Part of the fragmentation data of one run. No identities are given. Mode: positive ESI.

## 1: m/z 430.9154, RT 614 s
226.952 [1.00]; 429.322 [0.27]; 158.964 [0.17]; 428.281 [0.11]; 187.075 [0.10]; 189.090 [0.10]; 415.256 [0.09]; 223.066 [0.09]; 133.087 [0.08]; 429.239 [0.08]; 428.234 [0.08]; 299.204 [0.07]; 309.285 [0.07]; 272.787 [0.07]

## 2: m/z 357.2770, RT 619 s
357.275 [1.00]; 355.281 [0.30]; 312.162 [0.07]; 341.184 [0.07]; 232.795 [0.06]; 255.131 [0.06]; 209.077 [0.06]; 312.236 [0.06]; 201.162 [0.06]; 355.151 [0.06]; 225.047 [0.05]; 269.189 [0.05]; 310.827 [0.05]; 245.062 [0.05]

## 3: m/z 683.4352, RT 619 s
683.433 [1.00]; 226.950 [0.13]; 613.342 [0.11]; 681.411 [0.11]; 194.136 [0.10]; 158.962 [0.08]; 312.303 [0.08]; 315.190 [0.08]; 547.730 [0.08]; 247.214 [0.08]; 473.272 [0.08]; 565.460 [0.08]; 274.136 [0.07]; 456.723 [0.07]

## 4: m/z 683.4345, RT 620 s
683.435 [1.00]; 158.965 [0.23]; 226.954 [0.21]; 164.941 [0.11]; 597.338 [0.11]; 239.151 [0.10]; 539.412 [0.10]; 143.067 [0.09]; 375.104 [0.09]; 341.207 [0.09]; 533.438 [0.09]; 365.077 [0.08]; 243.122 [0.08]; 320.862 [0.08]

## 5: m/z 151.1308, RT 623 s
135.106 [1.00]; 151.131 [0.54]; 134.097 [0.48]; 136.106 [0.45]; 121.089 [0.20]; 106.067 [0.17]; 114.097 [0.09]; 100.025 [0.09]; 46.937 [0.09]; 115.053 [0.08]; 54.991 [0.07]; 148.110 [0.07]; 107.072 [0.07]; 126.125 [0.07]

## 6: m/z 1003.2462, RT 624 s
1003.246 [1.00]; 226.949 [0.33]; 281.049 [0.19]; 429.089 [0.16]; 906.299 [0.14]; 362.929 [0.14]; 371.112 [0.14]; 388.874 [0.14]; 752.862 [0.14]; 442.294 [0.13]; 223.064 [0.13]; 497.338 [0.12]; 976.220 [0.12]; 940.852 [0.12]

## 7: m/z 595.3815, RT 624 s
595.378 [1.00]; 593.354 [0.22]; 226.953 [0.22]; 525.287 [0.22]; 252.873 [0.19]; 593.384 [0.17]; 592.643 [0.14]; 211.138 [0.12]; 184.890 [0.11]; 593.435 [0.11]; 158.964 [0.10]; 549.410 [0.10]; 380.754 [0.10]; 579.495 [0.10]

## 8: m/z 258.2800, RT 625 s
256.301 [1.00]; 100.950 [0.95]; 188.907 [0.84]; 207.954 [0.79]; 215.890 [0.79]; 134.035 [0.72]; 256.264 [0.69]; 143.970 [0.67]; 201.165 [0.66]

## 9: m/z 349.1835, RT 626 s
349.184 [1.00]; 347.256 [0.10]; 347.172 [0.07]; 347.100 [0.07]; 333.312 [0.06]; 133.082 [0.05]; 347.211 [0.05]; 334.225 [0.05]; 347.133 [0.05]; 243.945 [0.04]; 245.150 [0.04]

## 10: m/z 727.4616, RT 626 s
727.460 [1.00]; 226.949 [0.18]; 252.875 [0.15]; 378.814 [0.11]; 367.355 [0.11]; 521.898 [0.11]; 158.970 [0.10]; 311.179 [0.10]; 429.001 [0.10]; 210.124 [0.10]; 309.202 [0.09]; 686.434 [0.09]; 337.055 [0.09]; 133.977 [0.09]

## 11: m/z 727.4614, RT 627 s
727.461 [1.00]; 184.893 [0.13]; 725.648 [0.12]; 259.081 [0.09]; 312.268 [0.09]; 158.966 [0.09]; 319.028 [0.09]; 430.939 [0.09]; 226.950 [0.08]; 321.868 [0.08]; 322.872 [0.08]; 167.108 [0.08]; 605.443 [0.08]; 308.897 [0.07]

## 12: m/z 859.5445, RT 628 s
441.296 [1.00]; 859.541 [0.55]; 442.297 [0.25]; 315.151 [0.12]; 443.305 [0.11]; 770.862 [0.10]; 454.875 [0.10]; 211.079 [0.09]; 330.205 [0.09]; 702.856 [0.08]; 326.070 [0.08]; 362.928 [0.07]; 811.213 [0.07]; 170.999 [0.07]

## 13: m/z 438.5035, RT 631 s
438.504 [1.00]; 271.316 [0.03]; 371.174 [0.03]; 118.993 [0.03]; 372.995 [0.03]; 204.098 [0.03]; 245.874 [0.03]; 251.056 [0.03]; 137.096 [0.03]; 257.888 [0.03]; 436.489 [0.03]; 318.912 [0.03]; 356.165 [0.03]; 242.285 [0.03]

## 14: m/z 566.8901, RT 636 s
226.951 [1.00]; 362.926 [0.37]; 430.917 [0.27]; 158.965 [0.21]; 294.938 [0.18]; 150.129 [0.15]; 563.574 [0.12]; 315.148 [0.11]; 563.834 [0.10]; 524.821 [0.10]; 529.816 [0.10]; 228.966 [0.09]; 427.859 [0.09]; 529.299 [0.09]

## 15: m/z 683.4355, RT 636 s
683.430 [1.00]; 226.958 [0.20]; 681.423 [0.16]; 108.077 [0.13]; 362.915 [0.11]; 542.383 [0.10]; 412.775 [0.10]; 94.065 [0.09]; 681.613 [0.08]; 296.094 [0.08]; 479.201 [0.08]; 326.973 [0.08]; 469.151 [0.08]; 252.275 [0.08]

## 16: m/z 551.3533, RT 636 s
551.353 [1.00]; 481.260 [0.17]; 282.319 [0.10]; 548.351 [0.08]; 491.341 [0.08]; 548.383 [0.08]; 282.965 [0.07]; 381.297 [0.07]; 426.214 [0.07]; 226.953 [0.07]; 243.215 [0.07]; 165.089 [0.07]; 441.305 [0.07]; 505.358 [0.07]

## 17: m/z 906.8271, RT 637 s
494.568 [1.00]; 226.952 [0.36]; 430.910 [0.19]; 441.301 [0.17]; 362.923 [0.15]; 904.566 [0.14]; 903.562 [0.12]; 158.964 [0.11]; 634.883 [0.11]; 702.854 [0.07]; 322.204 [0.07]; 566.881 [0.07]; 624.261 [0.07]; 265.952 [0.07]

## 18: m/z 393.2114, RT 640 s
393.210 [1.00]; 226.952 [0.08]; 168.038 [0.06]; 249.246 [0.05]; 345.696 [0.04]; 147.113 [0.04]; 391.316 [0.04]; 391.289 [0.03]

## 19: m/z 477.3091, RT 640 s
477.310 [1.00]; 474.346 [0.50]; 223.988 [0.40]; 474.932 [0.38]; 475.316 [0.38]; 459.275 [0.36]; 242.282 [0.35]; 200.982 [0.31]; 399.861 [0.30]; 306.898 [0.30]; 388.988 [0.29]; 301.924 [0.28]; 441.285 [0.28]; 475.370 [0.28]

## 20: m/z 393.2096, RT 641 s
393.208 [1.00]; 391.314 [0.10]; 159.089 [0.09]; 215.095 [0.07]; 391.211 [0.06]; 310.951 [0.05]; 158.961 [0.05]; 226.949 [0.05]; 191.082 [0.05]; 111.951 [0.05]; 150.024 [0.05]; 241.839 [0.05]; 347.783 [0.04]; 252.126 [0.04]

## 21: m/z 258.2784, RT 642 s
258.280 [1.00]; 256.297 [0.82]; 189.093 [0.53]; 172.100 [0.48]; 217.111 [0.42]; 186.086 [0.39]; 256.262 [0.39]; 162.091 [0.38]; 256.000 [0.38]

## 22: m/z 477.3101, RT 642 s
477.314 [1.00]; 475.801 [0.46]; 441.277 [0.44]; 256.296 [0.43]; 326.340 [0.43]; 475.453 [0.43]; 162.953 [0.41]; 475.303 [0.41]; 325.309 [0.39]; 475.265 [0.36]; 338.163 [0.35]; 410.304 [0.35]; 196.995 [0.35]; 192.032 [0.33]

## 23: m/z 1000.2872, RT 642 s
226.955 [1.00]; 355.076 [0.66]; 429.089 [0.54]; 796.775 [0.46]; 253.877 [0.42]; 498.905 [0.39]; 342.031 [0.38]; 267.007 [0.35]; 281.055 [0.35]; 445.126 [0.34]; 503.151 [0.34]; 359.029 [0.34]; 207.043 [0.32]; 225.044 [0.32]

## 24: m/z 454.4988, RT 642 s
454.499 [1.00]; 175.013 [0.08]; 226.252 [0.07]; 451.360 [0.05]; 320.861 [0.04]; 446.136 [0.04]; 389.200 [0.04]; 282.319 [0.03]; 407.865 [0.03]; 257.968 [0.03]; 289.091 [0.03]; 212.237 [0.03]; 230.266 [0.03]; 287.324 [0.03]

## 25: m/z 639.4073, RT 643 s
639.404 [1.00]; 226.959 [0.16]; 368.351 [0.13]; 570.313 [0.10]; 637.248 [0.10]; 636.391 [0.10]; 537.375 [0.09]; 477.799 [0.09]; 593.422 [0.09]; 141.128 [0.09]; 265.967 [0.09]; 469.306 [0.09]; 362.922 [0.09]; 228.957 [0.09]

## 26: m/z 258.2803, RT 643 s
258.281 [1.00]; 256.297 [0.81]; 246.889 [0.39]; 107.971 [0.34]; 115.969 [0.33]; 256.258 [0.30]; 190.972 [0.29]; 202.183 [0.27]; 195.994 [0.26]; 120.988 [0.23]

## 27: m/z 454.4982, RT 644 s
454.499 [1.00]; 226.254 [0.11]; 371.158 [0.06]; 158.971 [0.05]; 240.275 [0.05]; 320.874 [0.05]; 231.248 [0.04]; 254.279 [0.04]; 205.199 [0.04]; 238.914 [0.04]; 250.183 [0.04]; 414.276 [0.04]; 230.244 [0.04]; 436.494 [0.04]

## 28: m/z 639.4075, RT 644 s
639.405 [1.00]; 637.384 [0.12]; 556.851 [0.12]; 569.316 [0.11]; 330.198 [0.10]; 333.268 [0.10]; 226.955 [0.09]; 319.266 [0.09]; 472.903 [0.09]; 617.906 [0.09]; 629.443 [0.09]; 232.974 [0.08]; 637.653 [0.08]; 363.929 [0.08]

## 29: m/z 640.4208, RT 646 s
640.415 [1.00]; 265.964 [0.20]; 637.392 [0.19]; 321.215 [0.16]; 448.867 [0.16]; 500.956 [0.15]; 405.849 [0.15]; 430.920 [0.15]; 365.186 [0.14]; 369.065 [0.14]; 505.085 [0.14]; 215.083 [0.14]; 226.952 [0.14]; 284.285 [0.14]

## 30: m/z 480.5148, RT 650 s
480.515 [1.00]; 441.297 [0.39]; 256.258 [0.11]; 228.234 [0.10]; 257.265 [0.09]; 442.299 [0.08]; 144.082 [0.07]; 177.133 [0.06]; 149.020 [0.05]; 391.751 [0.05]; 403.302 [0.05]; 411.229 [0.05]; 478.171 [0.05]; 166.090 [0.05]

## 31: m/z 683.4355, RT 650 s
683.433 [1.00]; 680.495 [0.12]; 107.007 [0.12]; 613.340 [0.11]; 132.992 [0.09]; 636.663 [0.09]; 681.423 [0.08]; 430.931 [0.07]; 438.495 [0.07]; 660.838 [0.07]; 226.992 [0.07]; 158.958 [0.07]; 680.355 [0.07]; 400.243 [0.07]

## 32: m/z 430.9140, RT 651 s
226.952 [1.00]; 429.315 [0.20]; 158.966 [0.16]; 149.025 [0.15]; 362.924 [0.12]; 227.953 [0.12]; 311.300 [0.10]; 428.280 [0.09]; 159.969 [0.07]; 193.004 [0.07]; 185.891 [0.06]; 365.184 [0.06]; 386.879 [0.06]; 289.183 [0.06]

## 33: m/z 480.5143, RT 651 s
480.515 [1.00]; 441.297 [0.18]; 442.294 [0.13]; 256.262 [0.13]; 243.946 [0.06]; 102.093 [0.06]; 228.233 [0.06]; 294.186 [0.06]; 146.981 [0.06]; 127.110 [0.05]; 284.290 [0.05]; 167.075 [0.05]; 242.279 [0.05]; 257.268 [0.05]

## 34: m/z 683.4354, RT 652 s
683.434 [1.00]; 226.952 [0.13]; 161.084 [0.09]; 614.333 [0.09]; 299.064 [0.08]; 587.220 [0.08]; 655.448 [0.08]; 217.105 [0.08]; 430.920 [0.08]; 613.342 [0.07]; 484.286 [0.07]; 301.204 [0.07]; 325.051 [0.07]; 150.132 [0.06]

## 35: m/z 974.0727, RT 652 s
494.566 [1.00]; 495.570 [0.33]; 226.950 [0.29]; 496.575 [0.12]; 362.929 [0.11]; 438.504 [0.09]; 158.964 [0.09]; 454.498 [0.09]; 838.839 [0.08]; 363.926 [0.08]; 770.839 [0.08]; 439.502 [0.07]; 228.961 [0.07]; 430.915 [0.07]

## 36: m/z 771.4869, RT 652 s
226.952 [1.00]; 771.486 [0.99]; 158.965 [0.40]; 498.905 [0.35]; 362.925 [0.26]; 430.912 [0.26]; 566.894 [0.25]; 217.114 [0.12]; 529.414 [0.11]; 536.310 [0.11]; 707.493 [0.11]; 634.877 [0.10]; 265.961 [0.10]; 495.568 [0.10]

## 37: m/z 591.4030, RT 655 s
391.226 [1.00]; 591.400 [0.45]; 432.303 [0.31]; 392.229 [0.25]; 448.294 [0.18]; 589.380 [0.16]; 449.299 [0.16]; 476.283 [0.13]; 525.292 [0.12]; 417.279 [0.12]; 433.307 [0.12]; 477.296 [0.12]; 456.833 [0.11]; 455.315 [0.10]

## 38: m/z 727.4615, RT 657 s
727.460 [1.00]; 320.858 [0.17]; 226.952 [0.09]; 456.838 [0.09]; 685.448 [0.08]; 725.420 [0.08]; 405.917 [0.07]; 122.100 [0.06]; 556.772 [0.06]; 421.935 [0.06]; 592.822 [0.06]; 690.433 [0.06]; 337.142 [0.06]; 708.487 [0.06]

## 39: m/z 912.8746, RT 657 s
494.563 [1.00]; 495.570 [0.64]; 226.949 [0.51]; 496.580 [0.27]; 480.552 [0.15]; 777.652 [0.12]; 782.778 [0.11]; 910.625 [0.11]; 223.087 [0.11]; 483.195 [0.11]; 756.469 [0.11]; 543.152 [0.11]; 674.394 [0.11]; 227.959 [0.10]

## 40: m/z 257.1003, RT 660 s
257.100 [1.00]; 129.989 [0.07]; 255.185 [0.06]; 255.157 [0.06]; 120.990 [0.06]; 238.054 [0.06]; 235.897 [0.05]

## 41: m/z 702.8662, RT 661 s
430.915 [1.00]; 226.953 [0.68]; 158.967 [0.35]; 498.904 [0.32]; 362.927 [0.23]; 294.954 [0.17]; 566.885 [0.16]; 401.937 [0.11]; 635.421 [0.11]; 472.905 [0.10]; 643.867 [0.10]; 402.960 [0.10]; 387.165 [0.10]; 270.982 [0.10]

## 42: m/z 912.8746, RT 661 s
494.568 [1.00]; 495.571 [0.62]; 226.953 [0.14]; 496.576 [0.12]; 216.926 [0.09]; 487.120 [0.09]; 362.931 [0.09]; 463.346 [0.08]; 546.294 [0.08]; 908.595 [0.07]; 495.683 [0.07]; 247.136 [0.07]; 632.259 [0.07]; 158.964 [0.07]

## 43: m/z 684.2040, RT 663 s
684.205 [1.00]; 341.018 [0.88]; 429.094 [0.82]; 355.069 [0.63]; 221.085 [0.57]; 430.088 [0.42]; 226.951 [0.37]; 207.030 [0.35]; 342.017 [0.35]; 147.068 [0.32]; 356.070 [0.32]; 343.014 [0.30]; 359.032 [0.30]; 400.983 [0.30]

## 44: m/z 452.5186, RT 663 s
452.519 [1.00]; 258.279 [0.23]; 179.001 [0.14]; 228.266 [0.13]; 150.054 [0.13]; 214.250 [0.12]; 317.904 [0.12]; 436.492 [0.12]; 450.266 [0.12]; 187.076 [0.11]; 419.242 [0.11]; 226.251 [0.11]; 440.747 [0.11]; 254.064 [0.11]

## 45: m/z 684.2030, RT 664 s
684.202 [1.00]; 341.017 [0.88]; 429.089 [0.76]; 221.083 [0.61]; 355.068 [0.55]; 431.088 [0.41]; 147.066 [0.39]; 356.065 [0.35]; 281.056 [0.34]; 342.017 [0.33]; 225.042 [0.29]; 359.032 [0.23]; 430.089 [0.23]; 357.068 [0.22]

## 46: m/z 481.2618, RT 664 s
481.262 [1.00]; 441.299 [0.18]; 442.289 [0.10]; 477.790 [0.09]; 479.336 [0.08]; 294.213 [0.08]; 353.948 [0.08]; 435.152 [0.08]; 256.267 [0.07]; 159.964 [0.07]; 268.850 [0.07]; 441.230 [0.07]; 171.067 [0.07]; 264.987 [0.07]

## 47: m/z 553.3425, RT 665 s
497.278 [1.00]; 551.354 [0.33]; 498.281 [0.33]; 553.344 [0.09]; 441.223 [0.09]; 551.627 [0.06]; 482.267 [0.06]; 496.786 [0.06]; 298.173 [0.05]; 251.116 [0.05]; 485.271 [0.05]; 499.292 [0.05]; 442.217 [0.05]; 240.263 [0.04]

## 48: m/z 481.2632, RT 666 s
481.261 [1.00]; 441.304 [0.22]; 442.300 [0.09]; 200.102 [0.08]; 365.898 [0.08]; 256.267 [0.07]; 442.184 [0.07]; 273.221 [0.07]; 177.168 [0.07]; 436.477 [0.07]; 253.262 [0.07]; 462.514 [0.07]; 190.917 [0.06]; 299.198 [0.06]

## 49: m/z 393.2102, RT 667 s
393.209 [1.00]; 134.096 [0.11]; 158.965 [0.11]; 322.254 [0.06]; 226.954 [0.06]; 277.246 [0.05]; 391.236 [0.04]; 257.068 [0.04]; 189.019 [0.04]; 298.238 [0.04]; 323.277 [0.04]; 390.253 [0.04]; 159.969 [0.03]; 349.168 [0.03]

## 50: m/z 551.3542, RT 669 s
551.355 [1.00]; 481.255 [0.20]; 482.275 [0.14]; 226.952 [0.12]; 208.954 [0.11]; 480.566 [0.11]; 254.286 [0.10]; 547.438 [0.10]; 282.326 [0.10]; 311.200 [0.10]; 158.964 [0.10]; 158.057 [0.09]; 149.092 [0.08]; 492.545 [0.08]

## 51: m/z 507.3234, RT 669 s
507.324 [1.00]; 469.332 [0.25]; 505.321 [0.20]; 282.320 [0.14]; 470.338 [0.13]; 492.551 [0.13]; 169.095 [0.12]; 505.565 [0.12]; 230.109 [0.12]; 185.888 [0.11]; 199.090 [0.11]; 243.122 [0.11]; 259.085 [0.11]; 323.309 [0.11]

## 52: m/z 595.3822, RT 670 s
595.381 [1.00]; 525.286 [0.18]; 593.446 [0.13]; 507.558 [0.12]; 509.291 [0.11]; 252.876 [0.11]; 294.942 [0.10]; 200.125 [0.10]; 526.297 [0.09]; 491.695 [0.09]; 551.731 [0.09]; 456.841 [0.08]; 510.276 [0.08]; 214.118 [0.08]

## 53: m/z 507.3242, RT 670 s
507.326 [1.00]; 441.287 [0.28]; 469.338 [0.17]; 381.189 [0.13]; 437.243 [0.12]; 216.101 [0.10]; 381.228 [0.09]; 343.159 [0.09]; 339.310 [0.08]; 436.241 [0.08]; 505.345 [0.08]; 226.944 [0.08]; 491.430 [0.08]; 478.535 [0.08]

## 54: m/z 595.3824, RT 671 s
595.384 [1.00]; 254.283 [0.19]; 226.951 [0.18]; 525.283 [0.14]; 593.417 [0.13]; 294.947 [0.12]; 593.367 [0.11]; 158.967 [0.09]; 592.640 [0.09]; 491.240 [0.09]; 162.997 [0.09]; 380.140 [0.09]; 458.841 [0.08]; 217.108 [0.08]

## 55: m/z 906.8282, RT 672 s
226.952 [1.00]; 903.571 [0.32]; 904.561 [0.28]; 634.877 [0.27]; 902.580 [0.22]; 362.929 [0.19]; 494.571 [0.19]; 430.917 [0.17]; 158.965 [0.13]; 498.900 [0.11]; 265.962 [0.11]; 872.838 [0.11]; 566.887 [0.11]; 770.854 [0.09]

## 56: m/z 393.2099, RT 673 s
393.211 [1.00]; 313.684 [0.06]; 345.097 [0.05]; 172.121 [0.05]; 226.950 [0.05]; 241.091 [0.05]; 263.021 [0.05]; 116.106 [0.04]; 327.238 [0.04]; 390.233 [0.04]; 390.194 [0.04]; 191.099 [0.04]; 242.924 [0.04]; 308.335 [0.04]

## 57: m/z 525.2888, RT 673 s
525.287 [1.00]; 522.596 [0.72]; 523.600 [0.38]; 184.888 [0.11]; 521.590 [0.09]; 312.333 [0.09]; 456.319 [0.08]; 427.177 [0.07]; 455.310 [0.07]; 174.942 [0.07]; 250.883 [0.07]; 245.091 [0.07]; 456.899 [0.06]; 226.949 [0.06]

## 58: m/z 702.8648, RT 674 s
226.952 [1.00]; 158.965 [0.77]; 430.913 [0.74]; 362.931 [0.28]; 294.933 [0.21]; 498.905 [0.20]; 566.885 [0.17]; 592.822 [0.17]; 500.896 [0.16]; 431.914 [0.15]; 691.208 [0.14]; 271.095 [0.12]; 657.431 [0.11]; 269.209 [0.11]

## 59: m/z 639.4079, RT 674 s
639.407 [1.00]; 569.320 [0.16]; 226.954 [0.11]; 432.926 [0.08]; 570.316 [0.08]; 270.979 [0.08]; 242.930 [0.08]; 247.130 [0.07]; 637.378 [0.07]; 362.912 [0.07]; 421.388 [0.07]; 535.379 [0.07]; 437.951 [0.07]; 265.965 [0.07]

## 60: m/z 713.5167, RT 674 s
713.517 [1.00]; 711.427 [0.26]; 226.955 [0.22]; 200.951 [0.15]; 572.978 [0.10]; 259.127 [0.09]; 711.299 [0.09]; 443.951 [0.08]; 532.257 [0.08]; 585.325 [0.08]; 643.437 [0.08]; 562.502 [0.08]; 513.345 [0.08]; 261.271 [0.08]

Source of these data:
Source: Cyanobacteria
Mass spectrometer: maXis
Preparation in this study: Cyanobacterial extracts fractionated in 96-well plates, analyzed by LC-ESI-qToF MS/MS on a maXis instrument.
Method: LC-ESI-qToF MS/MS, maXis
Study: Cyanobacteria
